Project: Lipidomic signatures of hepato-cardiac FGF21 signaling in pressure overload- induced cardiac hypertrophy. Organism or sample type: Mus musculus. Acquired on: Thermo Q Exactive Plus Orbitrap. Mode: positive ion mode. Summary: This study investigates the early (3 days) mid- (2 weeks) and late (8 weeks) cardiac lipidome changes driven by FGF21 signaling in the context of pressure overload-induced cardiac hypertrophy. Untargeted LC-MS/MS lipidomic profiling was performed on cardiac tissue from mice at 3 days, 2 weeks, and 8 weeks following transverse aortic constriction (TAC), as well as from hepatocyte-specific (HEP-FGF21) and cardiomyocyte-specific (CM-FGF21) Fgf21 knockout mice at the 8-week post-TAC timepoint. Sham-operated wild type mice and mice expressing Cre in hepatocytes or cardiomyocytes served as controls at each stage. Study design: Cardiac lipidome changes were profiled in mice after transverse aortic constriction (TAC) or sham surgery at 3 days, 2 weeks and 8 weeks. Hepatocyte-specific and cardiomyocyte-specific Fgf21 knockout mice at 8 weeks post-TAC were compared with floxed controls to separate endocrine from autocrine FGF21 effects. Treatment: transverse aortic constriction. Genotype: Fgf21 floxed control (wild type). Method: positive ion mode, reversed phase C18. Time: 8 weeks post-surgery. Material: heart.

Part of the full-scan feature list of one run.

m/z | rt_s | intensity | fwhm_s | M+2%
742.5767 | 386 | 8.1e5 | 10 | -
207.1130 | 386 | 5.1e5 | 62 | -
288.2070 | 386 | 4.2e5 | 8 | -
230.1501 | 386 | 4.1e5 | 10 | -
817.7228 | 386 | 3.8e5 | 24 | -
245.1942 | 386 | 3.7e5 | 8 | -
262.2002 | 386 | 3.4e5 | 16 | -
924.6480 | 390 | 4.2e5 | 16 | -
836.6092 | 392 | 8.4e5 | 12 | -
171.1129 | 392 | 4.1e5 | 30 | -
979.7236 | 395 | 5.4e5 | 12 | -
599.5046 | 404 | 1.1e6 | 8 | -
170.1371 | 404 | 4.3e5 | 16 | -
185.1731 | 406 | 4.9e5 | 43 | -
220.1528 | 406 | 4.7e5 | 17 | -
860.6175 | 407 | 7.2e5 | 7 | -
152.1436 | 407 | 5.2e5 | 39 | -
162.1120 | 407 | 4.7e5 | 19 | -
154.1422 | 407 | 4.6e5 | 23 | -
238.1075 | 407 | 4.5e5 | 23 | -
309.2173 | 407 | 3.9e5 | 17 | -
208.1528 | 409 | 4.0e5 | 19 | -
237.1236 | 411 | 4.6e5 | 19 | -
625.5200 | 413 | 8.4e5 | 7 | -
218.1542 | 413 | 4.6e5 | 11 | -
294.1813 | 413 | 4.5e5 | 19 | -
197.2015 | 413 | 3.9e5 | 13 | -
744.5560 | 415 | 7.3e5 | 8 | -
788.5217 | 415 | 6.6e5 | 7 | -
238.1439 | 415 | 5.7e5 | 106 | -
294.2652 | 415 | 5.1e5 | 63 | -
239.2230 | 417 | 8.4e5 | 61 | -
333.2762 | 417 | 7.0e5 | 63 | -
162.0915 | 417 | 5.1e5 | 33 | -
170.1653 | 417 | 5.0e5 | 72 | -
320.2334 | 417 | 4.3e5 | 21 | -
220.1334 | 419 | 5.2e5 | 114 | -
200.1397 | 425 | 8.5e5 | 53 | -
938.6772 | 425 | 7.7e5 | 8 | -
230.1501 | 425 | 7.5e5 | 53 | -
261.1598 | 427 | 8.8e5 | 63 | -
269.1762 | 427 | 5.9e5 | 42 | -
300.2070 | 427 | 5.8e5 | 59 | -
303.2543 | 427 | 5.8e5 | 57 | -
250.1551 | 427 | 5.2e5 | 61 | -
162.1121 | 427 | 5.0e5 | 11 | -
295.2129 | 428 | 6.9e5 | 61 | -
702.6240 | 428 | 4.8e5 | 81 | -
257.2053 | 430 | 1.1e6 | 59 | -
893.6395 | 430 | 1.0e6 | 11 | -
193.1451 | 430 | 6.5e5 | 27 | -
283.1653 | 430 | 5.5e5 | 67 | -
275.2118 | 430 | 5.3e5 | 63 | -
817.7241 | 430 | 5.2e5 | 30 | -
836.5928 | 430 | 4.8e5 | 9 | -
290.1863 | 430 | 4.8e5 | 34 | -
216.1497 | 432 | 5.7e5 | 77 | -
276.1708 | 432 | 5.7e5 | 400 | -
269.1972 | 432 | 5.4e5 | 55 | -
627.5356 | 434 | 1.1e6 | 10 | -
292.2998 | 434 | 6.7e5 | 8 | -
179.1374 | 434 | 6.1e5 | 27 | -
251.2118 | 434 | 5.8e5 | 77 | -
242.2057 | 434 | 5.8e5 | 57 | -
321.2762 | 434 | 5.2e5 | 9 | -
280.1656 | 434 | 5.0e5 | 45 | -
302.2227 | 434 | 4.9e5 | 52 | -
293.1972 | 434 | 4.6e5 | 11 | -
237.1236 | 434 | 4.5e5 | 27 | -
816.7201 | 436 | 9.4e5 | 61 | -
264.1707 | 436 | 8.8e5 | 61 | -
633.5252 | 436 | 8.7e5 | 8 | -
253.2217 | 436 | 6.0e5 | 63 | -
176.0709 | 436 | 5.7e5 | 59 | -
255.1816 | 436 | 5.5e5 | 59 | -
289.2023 | 436 | 5.1e5 | 28 | -
209.1844 | 436 | 4.9e5 | 46 | -
294.1813 | 436 | 4.9e5 | 29 | -
245.1942 | 436 | 4.8e5 | 45 | -
307.2129 | 436 | 4.4e5 | 15 | -
296.1969 | 438 | 1.0e6 | 57 | -
267.1816 | 438 | 1.0e6 | 61 | -
265.2387 | 438 | 8.2e5 | 63 | -
258.1814 | 438 | 7.2e5 | 100 | -
292.2385 | 438 | 6.5e5 | 59 | -
154.1421 | 438 | 4.9e5 | 33 | -
288.2071 | 440 | 6.5e5 | 59 | -
262.1995 | 440 | 5.3e5 | 23 | -
320.2334 | 440 | 5.1e5 | 28 | -
281.2223 | 440 | 4.7e5 | 32 | -
322.2126 | 440 | 4.6e5 | 23 | -
285.3345 | 440 | 4.4e5 | 60 | -
212.1476 | 440 | 4.4e5 | 25 | -
196.1528 | 442 | 7.9e5 | 23 | -
187.1443 | 442 | 7.0e5 | 31 | -
157.1700 | 442 | 6.1e5 | 63 | -
838.5611 | 442 | 6.0e5 | 8 | -
201.1236 | 442 | 5.9e5 | 51 | -
314.2227 | 442 | 5.6e5 | 65 | -
253.2386 | 442 | 5.3e5 | 40 | -
